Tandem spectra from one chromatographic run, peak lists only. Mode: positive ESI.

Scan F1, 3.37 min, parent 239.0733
126.937: 999; 140.948: 36; 143.958: 344; 147.935: 23; 162.990: 42; 165.960: 250; 166.948: 116; 167.971: 632; 183.009: 29; 190.984: 69; 193.938: 37; 210.990: 658; 211.963: 85; 222.056: 58

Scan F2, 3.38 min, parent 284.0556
89.081: 85; 134.058: 75; 166.138: 137; 205.164: 999; 205.977: 119; 220.087: 478; 224.284: 103; 239.136: 368; 248.126: 118; 252.172: 207; 256.219: 231; 265.319: 237; 266.189: 635; 267.158: 120

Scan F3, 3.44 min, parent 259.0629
99.035: 176; 154.027: 91; 157.171: 54; 165.129: 55; 171.122: 179; 199.162: 88; 199.872: 58; 213.201: 86; 216.231: 482; 217.078: 177; 231.134: 661; 240.152: 56; 241.140: 999; 242.254: 57

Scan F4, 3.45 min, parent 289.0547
157.187: 39; 165.106: 39; 166.170: 107; 171.118: 56; 189.043: 30; 215.246: 30; 220.002: 800; 221.234: 30; 229.199: 30; 230.115: 31; 247.023: 999; 247.985: 77; 257.022: 81; 271.258: 267

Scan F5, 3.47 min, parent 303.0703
197.027: 19; 243.055: 33; 260.268: 58; 261.065: 999; 262.079: 28; 267.062: 12; 268.216: 11; 271.099: 16; 285.187: 110; 286.178: 38

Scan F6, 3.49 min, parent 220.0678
94.960: 357; 103.097: 430; 112.099: 309; 118.942: 235; 123.146: 302; 159.139: 819; 160.099: 636; 162.087: 826; 185.236: 452; 188.088: 491; 192.203: 999; 211.152: 706

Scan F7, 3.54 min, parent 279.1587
149.023: 999

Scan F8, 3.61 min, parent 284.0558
135.874: 127; 204.989: 869; 220.057: 243; 224.095: 116; 225.042: 100; 237.181: 113; 239.161: 445; 240.288: 142; 242.070: 163; 252.114: 373; 265.178: 107; 266.170: 999; 267.153: 698; 284.060: 708

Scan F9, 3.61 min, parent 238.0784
125.929: 108; 126.958: 999; 141.098: 30; 143.971: 335; 154.093: 123; 166.013: 210; 167.051: 137; 167.992: 489; 168.901: 64; 191.104: 98; 201.963: 38; 211.069: 639; 212.093: 74; 222.031: 90

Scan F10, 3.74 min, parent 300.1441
172.028: 15; 215.025: 11; 227.000: 14; 239.969: 25; 240.934: 16; 256.115: 20; 257.299: 17; 258.984: 999; 264.034: 20; 265.255: 21; 268.117: 31; 271.938: 13; 281.982: 490; 283.071: 191

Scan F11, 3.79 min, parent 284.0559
138.093: 107; 177.197: 193; 205.110: 999; 209.219: 86; 212.071: 81; 220.170: 304; 227.191: 178; 239.077: 382; 241.263: 217; 242.067: 173; 248.209: 197; 252.165: 207; 266.266: 774; 267.333: 201

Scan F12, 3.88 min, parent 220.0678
68.101: 212; 118.006: 197; 123.021: 130; 127.014: 355; 136.113: 178; 143.127: 474; 150.031: 146; 163.205: 129; 175.086: 434; 176.104: 644; 178.177: 999; 202.166: 771; 203.040: 770; 211.145: 157

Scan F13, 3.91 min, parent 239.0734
126.984: 999; 140.979: 47; 142.045: 34; 144.024: 327; 166.025: 218; 167.094: 129; 168.046: 527; 169.001: 44; 183.145: 36; 191.160: 55; 194.093: 31; 211.022: 630; 212.098: 82; 222.076: 49

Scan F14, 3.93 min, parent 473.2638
353.132: 528; 371.143: 723; 375.088: 732; 413.112: 808; 413.966: 583; 415.208: 999; 429.109: 543; 431.790: 619; 437.233: 587; 438.249: 515; 441.225: 762; 454.513: 903; 455.276: 990; 456.225: 657

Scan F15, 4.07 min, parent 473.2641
159.091: 240; 353.215: 247; 357.141: 364; 365.861: 550; 369.207: 240; 371.272: 465; 385.335: 216; 399.008: 216; 409.967: 281; 413.978: 294; 415.115: 749; 417.308: 209; 437.494: 720; 455.378: 999

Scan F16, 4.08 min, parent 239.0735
126.967: 999; 140.970: 49; 142.088: 23; 143.981: 338; 166.018: 232; 167.149: 146; 168.056: 586; 169.005: 20; 182.948: 45; 191.110: 52; 194.160: 31; 211.016: 612; 211.963: 117; 222.072: 81

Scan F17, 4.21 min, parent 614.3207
93.106: 64; 127.016: 323; 185.989: 59; 189.030: 96; 197.057: 157; 227.068: 999; 241.062: 116; 245.094: 223; 315.321: 61; 401.209: 949; 402.826: 62; 409.982: 69; 450.144: 62; 527.216: 308

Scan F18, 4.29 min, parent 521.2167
141.054: 129; 182.155: 137; 193.060: 129; 222.818: 86; 327.089: 108; 334.963: 92; 423.077: 118; 433.307: 142; 458.448: 138; 460.828: 152; 465.018: 124; 489.486: 159; 503.202: 999; 504.218: 688

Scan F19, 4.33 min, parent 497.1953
181.026: 208; 195.042: 585; 196.045: 300; 197.046: 227; 313.120: 141; 314.123: 250; 315.126: 200; 369.183: 170; 370.186: 412; 371.188: 540; 439.129: 109; 440.132: 607; 441.133: 999; 497.197: 828

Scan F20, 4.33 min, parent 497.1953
195.039: 29; 196.008: 13; 314.137: 12; 369.160: 26; 370.166: 112; 371.186: 69; 439.148: 203; 440.142: 999; 441.091: 803

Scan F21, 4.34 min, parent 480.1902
150.032: 18; 179.047: 260; 180.041: 267; 181.025: 21; 275.008: 38; 313.122: 21; 351.040: 135; 369.181: 60; 387.829: 12; 407.102: 999; 423.131: 32; 424.130: 134; 463.165: 392; 480.193: 191

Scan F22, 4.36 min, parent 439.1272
165.040: 28; 178.988: 16; 195.017: 595; 195.858: 11; 209.083: 16; 227.054: 12; 259.040: 15; 283.172: 76; 297.147: 12; 313.115: 999; 383.048: 318; 409.088: 19; 421.160: 13

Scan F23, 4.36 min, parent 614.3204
127.015: 311; 144.858: 61; 167.162: 67; 183.947: 55; 197.058: 125; 227.068: 999; 241.062: 67; 245.092: 185; 297.109: 55; 299.033: 57; 339.772: 60; 401.209: 891; 527.219: 200; 557.976: 62

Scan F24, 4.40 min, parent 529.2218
127.015: 807; 129.020: 179; 189.031: 189; 197.057: 144; 227.068: 688; 228.071: 433; 229.072: 431; 241.062: 140; 245.094: 364; 246.097: 260; 247.099: 235; 401.208: 240; 402.212: 186; 403.214: 999

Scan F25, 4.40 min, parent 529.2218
126.890: 63; 196.978: 23; 226.997: 346; 227.995: 206; 228.982: 182; 245.003: 15; 371.126: 14; 372.101: 23; 373.099: 30; 401.133: 274; 402.147: 441; 403.122: 999; 472.071: 35; 473.069: 59

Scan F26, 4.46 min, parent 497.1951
181.026: 166; 195.042: 705; 196.045: 366; 197.046: 300; 313.120: 116; 314.123: 214; 315.125: 167; 369.182: 157; 370.185: 350; 371.188: 438; 439.127: 106; 440.131: 597; 441.133: 999; 497.196: 794

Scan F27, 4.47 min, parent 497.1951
194.955: 46; 196.066: 19; 196.964: 12; 314.187: 11; 369.116: 27; 370.148: 86; 371.160: 64; 439.127: 211; 440.120: 999; 441.059: 958

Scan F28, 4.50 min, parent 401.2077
101.058: 11; 188.977: 327; 241.051: 62; 245.076: 999; 246.123: 38; 301.080: 64; 345.230: 74; 382.470: 10; 401.210: 337

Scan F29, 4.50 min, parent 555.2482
495.228: 304; 496.143: 969; 497.175: 999; 537.420: 48

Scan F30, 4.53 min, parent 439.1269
165.058: 42; 178.981: 21; 188.920: 12; 194.949: 999; 195.961: 11; 209.091: 15; 226.976: 14; 259.069: 37; 283.080: 58; 297.065: 12; 313.049: 895; 327.055: 12; 382.981: 439; 409.120: 18

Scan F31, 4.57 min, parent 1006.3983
486.261: 181; 510.816: 548; 511.830: 158; 620.776: 311; 758.346: 154; 818.532: 319; 827.949: 999; 828.941: 375; 907.848: 705; 909.575: 267; 930.393: 133; 974.681: 362; 987.845: 506; 989.030: 277

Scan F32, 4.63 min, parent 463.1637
189.103: 27; 245.144: 14; 253.025: 17; 274.965: 120; 351.052: 66; 407.028: 999; 407.947: 14

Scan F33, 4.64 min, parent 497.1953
165.031: 111; 181.026: 94; 195.042: 929; 196.045: 454; 197.046: 390; 314.123: 112; 315.125: 107; 369.183: 76; 370.185: 186; 371.188: 275; 439.126: 79; 440.132: 476; 441.133: 999; 497.197: 666

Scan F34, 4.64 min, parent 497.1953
195.031: 45; 196.093: 21; 197.046: 14; 370.167: 42; 371.220: 27; 439.162: 170; 440.135: 790; 441.101: 999

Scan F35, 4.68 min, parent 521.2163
251.198: 134; 303.163: 999; 379.932: 185; 433.244: 321; 439.333: 140; 447.126: 190; 453.185: 203; 457.298: 201; 461.171: 174; 463.245: 155; 477.202: 181; 502.587: 596; 503.373: 551; 504.241: 277

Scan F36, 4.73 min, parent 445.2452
203.018: 161; 220.923: 257; 300.285: 140; 315.103: 363; 319.318: 258; 333.148: 999; 385.289: 105; 389.057: 341; 407.107: 196; 409.349: 203; 427.172: 337; 428.155: 219; 429.110: 845; 436.879: 215

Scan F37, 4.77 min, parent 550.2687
328.182: 461; 401.058: 625; 464.178: 626; 486.851: 522; 489.704: 443; 490.361: 643; 491.206: 897; 492.255: 691; 515.188: 347; 518.287: 858; 531.801: 356; 533.287: 998; 538.356: 430; 541.611: 999

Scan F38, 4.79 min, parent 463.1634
163.126: 12; 189.097: 56; 197.196: 15; 239.039: 14; 245.111: 50; 253.090: 60; 257.267: 15; 274.987: 391; 276.033: 28; 309.169: 18; 351.054: 150; 407.071: 999; 408.037: 43

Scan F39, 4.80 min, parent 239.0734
126.964: 999; 141.090: 64; 144.009: 364; 148.053: 41; 166.019: 243; 167.019: 116; 168.048: 554; 183.179: 25; 191.128: 74; 193.992: 25; 211.050: 618; 211.977: 94; 221.214: 45; 222.214: 90

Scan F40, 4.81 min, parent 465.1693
147.117: 58; 148.120: 54; 163.016: 17; 189.032: 21; 245.094: 22; 246.097: 23; 275.008: 274; 276.011: 148; 277.012: 77; 351.040: 16; 352.043: 29; 408.105: 50; 409.107: 25; 465.170: 999

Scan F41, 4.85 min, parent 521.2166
276.200: 229; 279.087: 187; 349.055: 146; 357.019: 156; 407.286: 305; 462.453: 302; 463.143: 687; 464.241: 216; 465.350: 278; 470.983: 134; 475.262: 131; 486.152: 281; 502.952: 999; 504.204: 481

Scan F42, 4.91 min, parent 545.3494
369.270: 141; 409.253: 142; 423.142: 203; 447.171: 188; 451.233: 155; 481.750: 163; 485.096: 667; 499.065: 227; 500.026: 999; 503.132: 142; 509.102: 182; 513.275: 159; 527.337: 603; 528.294: 224

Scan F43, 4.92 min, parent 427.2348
111.030: 72; 129.036: 148; 269.287: 999; 287.234: 265; 297.128: 147; 315.255: 156; 328.988: 360; 340.349: 74; 343.255: 195; 367.123: 109; 395.311: 144; 409.211: 791; 410.311: 401; 418.701: 91

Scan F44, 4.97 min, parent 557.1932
244.806: 92; 257.217: 57; 371.073: 56; 426.184: 49; 459.060: 97; 496.319: 70; 499.136: 78; 501.138: 52; 513.108: 63; 514.318: 65; 538.692: 199; 539.449: 999; 540.463: 459; 548.342: 97

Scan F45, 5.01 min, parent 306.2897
125.049: 20; 220.065: 248; 238.093: 999; 239.047: 12; 288.250: 29; 289.107: 338; 290.307: 11

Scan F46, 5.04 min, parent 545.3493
267.198: 350; 369.350: 225; 449.377: 229; 464.138: 520; 483.794: 166; 485.156: 999; 487.290: 751; 499.088: 497; 500.154: 921; 503.293: 399; 513.381: 532; 527.289: 800; 528.151: 169; 536.320: 464

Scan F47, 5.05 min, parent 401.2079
189.027: 333; 241.072: 48; 245.075: 999; 246.152: 12; 301.167: 29; 313.248: 12; 345.173: 59; 383.439: 18; 392.753: 10; 401.211: 318

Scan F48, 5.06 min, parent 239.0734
126.928: 999; 141.055: 55; 142.024: 36; 143.945: 434; 165.964: 203; 167.020: 148; 167.997: 546; 183.086: 43; 191.029: 51; 193.901: 43; 210.983: 639; 212.077: 72; 221.139: 32; 222.055: 75

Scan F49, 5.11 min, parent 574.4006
453.013: 56; 460.274: 78; 480.980: 77; 487.266: 85; 488.261: 122; 510.995: 69; 514.401: 56; 516.269: 91; 539.127: 110; 555.508: 62; 556.276: 76; 557.013: 297; 565.128: 999; 565.823: 461

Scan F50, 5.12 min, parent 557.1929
244.931: 90; 369.087: 148; 371.292: 63; 483.275: 37; 493.991: 110; 496.918: 80; 499.124: 47; 501.032: 788; 514.434: 43; 525.194: 39; 538.824: 96; 539.473: 999; 540.393: 410; 548.915: 81

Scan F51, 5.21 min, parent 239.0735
126.955: 999; 140.971: 46; 142.104: 30; 144.003: 332; 166.058: 283; 167.022: 114; 168.007: 530; 183.074: 24; 191.099: 69; 193.977: 32; 211.056: 608; 211.985: 100; 221.280: 62; 222.108: 64

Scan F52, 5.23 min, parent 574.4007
263.045: 81; 367.819: 147; 405.463: 148; 444.223: 116; 486.555: 128; 487.290: 135; 488.323: 233; 514.398: 151; 531.565: 84; 533.524: 166; 555.264: 122; 556.507: 468; 557.260: 999; 565.459: 529

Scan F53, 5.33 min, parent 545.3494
245.189: 220; 299.898: 180; 322.321: 177; 408.900: 196; 419.139: 158; 448.140: 130; 451.036: 136; 485.100: 999; 487.167: 176; 499.166: 117; 507.430: 132; 513.480: 160; 527.292: 151; 536.351: 94

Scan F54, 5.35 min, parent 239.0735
126.986: 999; 141.051: 64; 143.970: 364; 166.035: 271; 167.069: 127; 167.991: 501; 168.987: 36; 183.099: 24; 191.018: 49; 194.100: 32; 211.036: 592; 212.079: 78; 221.192: 80; 222.056: 82

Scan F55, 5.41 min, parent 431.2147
98.984: 24; 101.059: 17; 189.031: 288; 245.094: 999; 263.046: 78; 301.156: 128; 313.157: 14; 319.109: 512; 375.172: 992; 431.219: 32

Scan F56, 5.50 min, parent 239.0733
126.957: 999; 141.096: 49; 143.973: 345; 148.015: 46; 165.991: 232; 167.030: 107; 168.022: 591; 182.951: 36; 191.084: 63; 193.990: 27; 211.016: 626; 211.958: 79; 221.154: 61; 222.015: 69

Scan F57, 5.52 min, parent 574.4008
237.261: 116; 322.165: 108; 329.336: 115; 402.293: 106; 431.184: 308; 449.218: 197; 459.209: 98; 487.309: 999; 488.309: 526; 510.345: 190; 511.745: 99; 516.358: 258; 556.190: 289; 557.302: 975

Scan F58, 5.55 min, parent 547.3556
284.884: 100; 371.228: 78; 411.194: 182; 417.436: 56; 447.308: 73; 448.988: 217; 475.314: 84; 487.157: 999; 488.261: 293; 515.325: 57; 528.648: 177; 529.425: 389; 530.420: 495; 538.458: 142

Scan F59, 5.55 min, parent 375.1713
263.047: 453; 319.109: 999; 375.172: 615

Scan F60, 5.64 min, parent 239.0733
126.951: 999; 133.120: 32; 140.965: 35; 143.973: 351; 165.984: 265; 166.965: 113; 168.003: 600; 183.016: 28; 191.137: 69; 194.066: 40; 211.037: 703; 212.070: 65; 221.069: 46; 222.015: 64

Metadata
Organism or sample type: Homo sapiens
MS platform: LTQ Velos ETD
Material: cerebrospinal fluid
Method: lipidomics LC-MS/MS positive mode
Clinical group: undiagnosed disease patient or family member
Title: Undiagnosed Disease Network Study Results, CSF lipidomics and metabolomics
